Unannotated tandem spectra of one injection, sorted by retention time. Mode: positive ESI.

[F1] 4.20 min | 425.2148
• 84.044	7
• 116.074	6
• 123.120	8
• 125.061	7
• 155.102	7
• 191.969	6
• 197.191	7
• 285.019	19
• 291.186	7
• 317.201	6
• 322.167	6
• 327.155	7
• 363.203	6
• 380.284	7
• 423.118	7
• 423.192	10
• 423.245	16
• 425.216	100

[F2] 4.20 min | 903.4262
• 209.048	9
• 227.058	11
• 245.069	20
• 251.032	11
• 283.088	11
• 287.081	8
• 301.099	14
• 319.106	11
• 433.261	10
• 455.223	21
• 467.265	13
• 471.193	100
• 472.193	14
• 589.707	8
• 621.095	9
• 639.846	8
• 807.777	9
• 903.439	13

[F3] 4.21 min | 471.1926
• 167.105	10
• 177.118	8
• 213.111	12
• 227.060	8
• 227.129	13
• 241.072	7
• 245.064	15
• 246.065	10
• 263.084	11
• 288.099	11
• 301.073	7
• 301.101	13
• 335.149	8
• 455.218	9
• 468.269	11
• 469.244	13
• 469.287	8
• 471.189	100

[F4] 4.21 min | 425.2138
• 122.095	7
• 130.098	7
• 133.043	8
• 144.074	7
• 155.108	7
• 211.093	7
• 229.071	13
• 237.109	7
• 247.105	11
• 285.022	10
• 285.048	7
• 327.017	7
• 405.250	8
• 407.257	9
• 423.125	10
• 423.230	32
• 423.262	13
• 425.214	100

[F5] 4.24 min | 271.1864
• 83.048	10
• 111.079	11
• 112.999	12
• 128.104	7
• 139.110	8
• 151.113	8
• 152.008	12
• 158.009	8
• 192.052	9
• 221.120	9
• 222.107	10
• 225.048	6
• 225.861	11
• 229.077	9
• 259.084	7
• 263.082	6
• 266.110	7
• 271.184	100

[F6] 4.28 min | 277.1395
• 85.029	7
• 113.056	6
• 118.998	10
• 119.079	6
• 121.102	6
• 133.036	9
• 151.106	9
• 193.012	7
• 205.776	8
• 207.013	8
• 209.041	6
• 220.025	5
• 231.133	6
• 233.111	7
• 248.052	7
• 258.118	8
• 275.164	6
• 277.142	100

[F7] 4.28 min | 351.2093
• 93.068	7
• 145.042	8
• 151.102	12
• 187.028	9
• 190.087	8
• 193.122	10
• 197.139	9
• 200.105	8
• 202.107	7
• 207.131	7
• 249.076	11
• 287.198	12
• 291.126	8
• 331.230	12
• 333.201	8
• 349.158	12
• 349.202	11
• 351.211	100

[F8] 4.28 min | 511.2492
• 147.117	8
• 177.059	11
• 181.091	9
• 193.117	8
• 206.103	9
• 215.104	10
• 267.118	8
• 285.150	12
• 341.175	9
• 371.207	8
• 396.160	8
• 407.216	9
• 435.211	12
• 473.311	9
• 508.293	8
• 508.323	11
• 509.273	25
• 511.254	100

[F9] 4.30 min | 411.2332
• 117.033	8
• 127.112	15
• 131.082	9
• 143.102	8
• 153.055	9
• 171.050	8
• 173.136	9
• 175.036	9
• 183.111	9
• 203.108	9
• 213.062	9
• 215.094	13
• 237.107	15
• 241.072	9
• 314.184	8
• 409.225	11
• 409.258	18
• 411.235	100

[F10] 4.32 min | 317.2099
• 123.053	9
• 127.072	9
• 129.048	9
• 149.094	16
• 161.031	14
• 181.098	9
• 191.038	10
• 211.157	12
• 253.192	17
• 257.161	13
• 271.207	20
• 277.137	13
• 279.190	10
• 292.127	9
• 297.089	10
• 299.197	9
• 315.158	10
• 317.214	100

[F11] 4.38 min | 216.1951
• 83.014	6
• 97.100	9
• 99.047	7
• 155.006	7
• 155.143	10
• 175.052	10
• 179.060	11
• 182.065	15
• 189.082	8
• 191.098	8
• 193.011	10
• 194.077	8
• 198.152	7
• 201.099	9
• 203.126	8
• 206.102	9
• 207.103	8
• 216.194	100

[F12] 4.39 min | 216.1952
• 126.052	11
• 145.090	6
• 149.073	7
• 151.072	4
• 153.091	4
• 155.143	6
• 155.159	7
• 170.075	5
• 176.077	6
• 196.992	4
• 199.118	8
• 199.167	5
• 199.184	5
• 200.166	6
• 207.172	5
• 209.137	6
• 211.079	6
• 216.195	100

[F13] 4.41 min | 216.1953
• 95.087	5
• 98.974	5
• 150.943	6
• 151.030	4
• 153.094	5
• 156.148	6
• 160.055	6
• 175.104	5
• 185.078	5
• 187.066	4
• 197.988	5
• 198.050	5
• 198.152	5
• 199.168	21
• 200.177	6
• 202.080	9
• 211.054	4
• 216.196	100

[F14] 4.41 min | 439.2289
• 101.058	14
• 145.050	10
• 159.073	8
• 177.134	9
• 185.117	8
• 187.077	8
• 195.117	8
• 211.100	10
• 217.097	10
• 223.093	8
• 401.039	8
• 419.288	11
• 429.047	8
• 436.269	20
• 437.203	17
• 437.248	19
• 437.285	25
• 439.229	100

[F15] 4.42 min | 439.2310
• 109.104	3
• 133.084	5
• 155.029	3
• 167.110	3
• 207.138	6
• 235.143	4
• 262.084	4
• 265.079	4
• 312.135	3
• 349.168	6
• 373.202	3
• 381.652	4
• 405.113	4
• 423.123	4
• 436.278	8
• 437.222	14
• 437.282	14
• 439.229	100

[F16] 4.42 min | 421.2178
• 133.088	23
• 211.094	18
• 211.164	19
• 233.120	33
• 234.119	16
• 238.120	27
• 239.144	22
• 246.141	24
• 273.115	16
• 276.148	18
• 336.121	17
• 345.160	19
• 350.198	21
• 361.234	22
• 403.249	28
• 410.243	17
• 419.244	95
• 419.277	100

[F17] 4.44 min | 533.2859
• 99.039	32
• 109.103	33
• 149.071	32
• 174.877	31
• 191.111	30
• 209.122	27
• 212.020	27
• 224.129	28
• 317.213	33
• 331.149	40
• 341.187	30
• 372.190	30
• 434.216	27
• 440.089	28
• 476.281	29
• 515.284	28
• 531.296	100
• 531.640	28

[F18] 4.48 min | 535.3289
• 159.115	10
• 177.088	8
• 177.120	9
• 183.113	8
• 190.083	9
• 227.124	13
• 232.143	9
• 249.111	9
• 277.177	9
• 307.153	8
• 351.096	8
• 401.231	9
• 419.243	11
• 460.282	10
• 515.291	13
• 533.135	10
• 533.242	11
• 533.312	100

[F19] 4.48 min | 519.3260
• 127.111	8
• 139.073	9
• 161.098	9
• 221.116	11
• 243.069	9
• 319.174	12
• 333.171	11
• 359.202	16
• 365.196	8
• 377.190	9
• 403.179	9
• 407.921	9
• 461.288	11
• 501.308	9
• 502.309	8
• 517.226	9
• 517.297	57
• 519.332	100

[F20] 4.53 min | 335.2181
• 123.114	7
• 138.074	6
• 149.089	6
• 151.091	9
• 163.110	7
• 195.098	6
• 199.032	7
• 213.123	13
• 235.105	8
• 239.179	7
• 248.138	6
• 273.195	7
• 275.164	7
• 299.075	6
• 305.204	8
• 333.177	8
• 333.204	19
• 335.216	100

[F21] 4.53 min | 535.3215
• 89.059	16
• 133.080	10
• 155.084	11
• 209.136	12
• 217.093	10
• 266.119	10
• 278.177	10
• 279.155	10
• 293.191	11
• 314.108	13
• 319.154	12
• 377.178	10
• 419.240	28
• 477.288	35
• 478.295	14
• 533.310	89
• 533.357	22
• 535.324	100

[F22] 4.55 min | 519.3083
• 117.096	13
• 125.096	12
• 131.090	22
• 151.115	13
• 238.146	12
• 248.120	13
• 257.128	14
• 275.076	16
• 335.193	15
• 359.150	13
• 365.205	18
• 459.255	15
• 472.331	12
• 501.277	14
• 511.307	18
• 516.330	28
• 517.276	70
• 517.309	100

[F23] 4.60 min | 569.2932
• 89.058	10
• 143.108	9
• 167.074	8
• 177.050	9
• 197.094	8
• 225.126	9
• 251.124	10
• 258.204	8
• 348.212	8
• 395.206	10
• 405.199	8
• 409.205	9
• 552.363	9
• 553.324	9
• 566.306	11
• 566.383	14
• 567.316	38
• 569.290	100

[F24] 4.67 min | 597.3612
• 89.057	13
• 97.065	16
• 113.062	11
• 133.082	27
• 180.113	13
• 205.117	12
• 269.172	11
• 293.146	11
• 333.204	16
• 353.227	13
• 354.223	15
• 409.254	18
• 422.517	11
• 518.084	14
• 594.339	28
• 595.313	31
• 595.343	52
• 597.360	100

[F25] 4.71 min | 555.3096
• 85.064	8
• 89.060	14
• 127.074	12
• 143.106	8
• 161.095	10
• 245.140	13
• 250.045	9
• 293.180	8
• 310.188	9
• 312.127	8
• 381.224	8
• 393.193	9
• 395.203	9
• 450.127	9
• 552.331	12
• 553.312	25
• 553.681	9
• 555.314	100

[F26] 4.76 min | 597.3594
• 89.057	12
• 90.062	6
• 125.097	6
• 133.087	18
• 149.100	6
• 151.039	6
• 206.128	7
• 217.008	6
• 265.137	9
• 266.151	7
• 381.224	10
• 387.190	6
• 539.280	7
• 548.656	6
• 594.330	20
• 594.366	8
• 595.341	53
• 597.361	100

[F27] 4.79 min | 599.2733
• 81.068	14
• 89.058	17
• 133.086	32
• 177.111	19
• 189.041	18
• 245.066	15
• 267.116	16
• 301.088	13
• 353.234	22
• 425.185	19
• 481.254	14
• 579.365	13
• 583.296	14
• 596.271	13
• 596.350	37
• 597.308	41
• 597.360	100
• 599.271	53

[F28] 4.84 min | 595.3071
• 117.089	4
• 121.099	5
• 133.083	12
• 177.111	5
• 181.124	5
• 193.083	4
• 199.128	4
• 253.193	5
• 285.158	4
• 313.177	5
• 409.219	7
• 481.790	5
• 591.400	5
• 591.433	5
• 592.341	6
• 592.421	4
• 593.336	25
• 595.311	100

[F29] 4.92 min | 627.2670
• 89.058	12
• 133.081	18
• 177.112	11
• 219.056	12
• 227.125	11
• 245.066	15
• 267.944	11
• 319.121	10
• 439.179	10
• 439.226	13
• 442.753	10
• 536.844	10
• 623.028	10
• 624.032	100
• 624.310	43
• 625.310	44
• 625.363	21
• 627.272	72

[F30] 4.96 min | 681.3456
• 133.083	35
• 184.074	11
• 190.080	12
• 216.136	12
• 246.151	12
• 285.143	12
• 319.163	11
• 493.230	12
• 494.246	10
• 509.274	10
• 522.067	11
• 678.310	12
• 678.370	13
• 678.880	10
• 679.329	25
• 679.370	19
• 679.463	52
• 681.340	100
